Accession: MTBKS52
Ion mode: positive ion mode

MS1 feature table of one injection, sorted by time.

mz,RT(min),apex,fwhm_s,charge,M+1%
102.131,13.34,7.1e0,6,-,-
143.960,13.35,4.9e1,6,-,-
145.959,13.35,2.4e1,7,-,-
100.013,13.35,2.0e1,15,-,-
101.962,13.35,6.1e0,3,-,-
149.020,13.36,8.1e0,5,-,-
113.965,13.38,3.3e1,10,-,-
158.968,13.38,2.7e1,7,-,-
165.985,13.38,2.1e1,4,-,-
101.073,13.38,1.9e1,22,-,-
101.077,13.40,1.1e1,5,-,-
108.519,13.40,6.6e0,5,-,-
241.888,13.41,2.9e1,5,-,-
113.969,13.42,2.9e1,14,-,-
125.974,13.43,1.1e1,7,-,-
138.978,13.44,1.6e1,11,-,-
140.962,13.44,1.6e1,2,-,-
144.981,13.44,1.3e1,3,-,-
137.969,13.45,1.4e1,9,-,-
223.998,13.45,2.4e1,4,-,-
338.282,13.45,7.1e0,5,-,-
443.337,13.46,8.1e0,9,-,-
100.961,13.47,8.1e0,3,-,-
185.990,13.47,7.1e0,9,-,-
243.890,13.48,4.5e1,20,-,-
117.964,13.49,1.5e1,4,-,-
114.078,13.49,9.1e0,5,-,-
140.954,13.50,1.0e1,4,-,-
491.172,13.50,7.1e0,5,-,-
141.000,13.51,2.8e1,5,-,-
130.969,13.51,1.3e1,4,-,-
256.913,13.51,1.2e1,4,-,-
156.994,13.51,1.1e1,7,-,-
284.918,13.52,1.8e1,4,-,-
144.983,13.52,1.1e1,5,-,-
102.098,13.52,8.1e0,3,-,-
286.908,13.52,8.1e0,3,-,-
141.988,13.53,2.8e1,2,-,-
145.962,13.53,2.7e1,4,-,-
158.965,13.53,2.0e1,2,-,-
195.998,13.53,7.1e0,12,-,-
101.508,13.55,1.3e1,9,-,-
154.971,13.56,1.6e1,5,-,-
140.956,13.56,1.1e1,8,-,-
117.966,13.56,1.3e1,4,-,-
241.886,13.57,2.5e1,5,-,-
145.958,13.57,2.4e1,10,-,-
245.885,13.57,2.0e1,4,-,-
128.956,13.59,8.0e0,3,-,-
225.001,13.59,6.3e0,5,-,-
250.874,13.59,6.1e0,6,-,-
140.995,13.61,3.4e1,13,-,-
100.960,13.61,8.1e0,5,-,-
124.964,13.61,7.1e0,5,-,-
337.276,13.62,1.9e1,4,-,-
186.978,13.63,3.2e1,6,-,-
158.958,13.63,1.5e1,6,-,-
258.916,13.64,7.1e0,3,-,-
142.990,13.65,1.9e1,6,-,-
491.283,13.65,9.5e0,4,-,-
147.948,13.65,7.1e0,4,-,-
244.882,13.65,6.1e0,5,-,-
241.891,13.66,2.2e1,6,-,-
552.551,13.66,7.1e0,3,-,-
141.984,13.67,3.6e1,4,-,-
101.008,13.67,1.0e1,8,-,-
165.990,13.68,2.2e1,13,-,-
182.970,13.69,3.8e1,8,-,-
538.192,13.69,2.3e1,2,-,-
579.184,13.69,1.4e1,8,-,-
512.717,13.69,7.1e0,3,-,-
448.267,13.70,4.6e1,5,-,-
101.509,13.70,1.5e1,6,-,-
540.193,13.71,4.8e1,5,-,-
110.019,13.71,2.6e1,11,-,-
291.612,13.71,2.5e1,4,-,-
711.210,13.71,2.2e1,5,-,-
142.995,13.71,1.2e1,3,-,-
117.966,13.71,1.0e1,4,-,-
988.527,13.71,8.1e0,3,-,-
537.192,13.72,4.5e1,4,-,-
511.225,13.72,2.6e1,7,-,-
114.017,13.72,9.1e0,6,-,-
790.580,13.72,7.8e0,3,-,-
521.228,13.72,6.7e0,4,-,-
154.965,13.72,1.6e1,4,-,-
543.194,13.72,1.5e1,6,-,-
580.222,13.72,1.4e1,8,-,-
680.133,13.72,8.1e0,5,-,-
110.977,13.72,7.1e0,4,-,-
290.610,13.73,4.3e1,8,-,-
245.886,13.73,2.2e1,4,-,-
270.603,13.73,2.1e1,6,-,-
556.437,13.73,1.6e1,3,-,-
1019.434,13.73,9.1e0,4,-,-
146.987,13.73,7.1e0,7,-,-
290.617,13.74,5.2e1,10,-,-
578.213,13.74,2.7e1,4,-,-
142.992,13.74,1.7e1,6,-,-
101.011,13.74,1.1e1,3,-,-
557.458,13.74,6.3e0,3,-,-
117.962,13.75,1.2e1,3,-,-
140.953,13.75,9.3e0,5,-,-
141.960,13.76,4.1e1,4,-,-
110.019,13.76,2.7e1,17,-,-
639.143,13.76,2.0e1,8,-,-
223.994,13.77,2.3e1,4,-,-
304.981,13.77,2.0e1,4,-,-
102.127,13.77,8.4e0,5,-,-
512.426,13.78,1.8e1,5,-,-
282.924,13.78,7.1e0,3,-,-
124.962,13.78,6.2e0,3,-,-
270.103,13.78,4.5e1,3,-,-
790.593,13.78,1.1e1,5,-,-
313.915,13.78,1.0e1,3,-,-
241.889,13.79,2.9e1,8,-,-
156.993,13.79,9.1e0,5,-,-
101.008,13.81,1.3e1,4,-,-
102.091,13.81,8.1e0,11,-,-
183.968,13.81,7.1e0,4,-,-
182.971,13.82,3.9e1,4,-,-
113.966,13.82,2.5e1,10,-,-
473.344,13.82,1.6e1,5,-,-
102.506,13.82,6.6e0,4,-,-
101.069,13.83,1.9e1,11,-,-
124.956,13.84,7.1e0,4,-,-
100.013,13.85,2.6e1,20,-,-
790.620,13.85,9.1e0,4,-,-
114.078,13.85,8.7e0,16,-,-
141.990,13.86,2.5e1,3,-,-
539.212,13.86,1.2e1,4,-,-
182.968,13.88,3.9e1,7,-,-
137.968,13.88,1.2e1,3,-,-
242.897,13.88,7.1e0,4,-,-
130.965,13.88,7.1e0,3,-,-
140.998,13.89,3.9e1,5,-,-
101.011,13.89,1.1e1,5,-,-
102.088,13.89,7.2e0,5,-,-
101.960,13.89,6.1e0,3,-,-
114.014,13.89,8.1e0,6,-,-
101.507,13.90,1.2e1,7,-,-
102.129,13.91,9.5e0,6,-,-
165.989,13.92,2.0e1,10,-,-
138.980,13.92,1.6e1,7,-,-
137.962,13.93,7.1e0,4,-,-
606.612,13.93,6.9e0,4,-,-
113.963,13.94,1.9e1,5,-,-
154.964,13.94,1.4e1,5,-,-
101.074,13.95,2.0e1,23,-,-
103.964,13.95,8.1e0,3,-,-
338.347,13.96,9.1e0,2,-,-
244.893,13.96,7.1e0,3,-,-
223.991,13.97,2.5e1,9,-,-
590.572,13.97,1.1e1,5,-,-
117.960,13.97,1.0e1,7,-,-
113.967,13.98,2.4e1,14,-,-
100.010,13.98,2.0e1,6,-,-
592.596,13.98,9.1e0,7,-,-
112.091,13.99,7.1e0,4,-,-
144.987,14.00,1.5e1,10,-,-
313.907,14.00,1.0e1,5,-,-
337.276,14.00,9.1e0,5,-,-
570.465,14.01,1.9e1,4,-,-
154.971,14.02,1.5e1,5,-,-
522.507,14.02,7.0e0,4,-,-
142.990,14.03,2.1e1,11,-,-
100.958,14.03,1.0e1,6,-,-
145.956,14.04,2.7e1,11,-,-
114.012,14.04,8.1e0,4,-,-
658.502,14.05,1.3e1,5,-,-
510.512,14.05,8.1e0,2,-,-
158.964,14.05,1.1e1,6,-,-
102.087,14.05,9.1e0,4,-,-
114.017,14.08,1.3e1,4,-,-
795.525,14.08,8.1e0,6,-,-
182.966,14.10,4.8e1,7,-,-
147.951,14.11,6.1e0,4,-,-
760.591,14.11,6.1e0,4,-,-
141.983,14.13,4.1e1,4,-,-
142.997,14.13,1.8e1,7,-,-
112.519,14.14,3.9e1,62,-,-
663.463,14.14,7.1e0,4,-,-
279.230,14.15,4.7e1,5,-,-
284.915,14.15,2.7e1,4,-,-
102.126,14.15,8.1e0,7,-,-
102.093,14.15,6.1e0,4,-,-
182.969,14.16,4.2e1,6,-,-
223.994,14.16,2.9e1,13,1,24
256.926,14.16,1.3e1,4,-,-
174.964,14.16,8.1e0,3,-,-
618.595,14.16,6.2e0,4,-,-
702.534,14.16,1.5e1,4,-,-
614.493,14.17,1.4e1,4,-,-
125.965,14.17,7.1e0,3,-,-
113.016,14.18,3.7e1,20,-,-
101.010,14.18,1.4e1,11,-,-
102.130,14.18,1.0e1,5,-,-
141.987,14.19,4.1e1,9,-,-
110.020,14.19,2.4e1,43,-,-
244.888,14.19,1.1e1,4,-,-
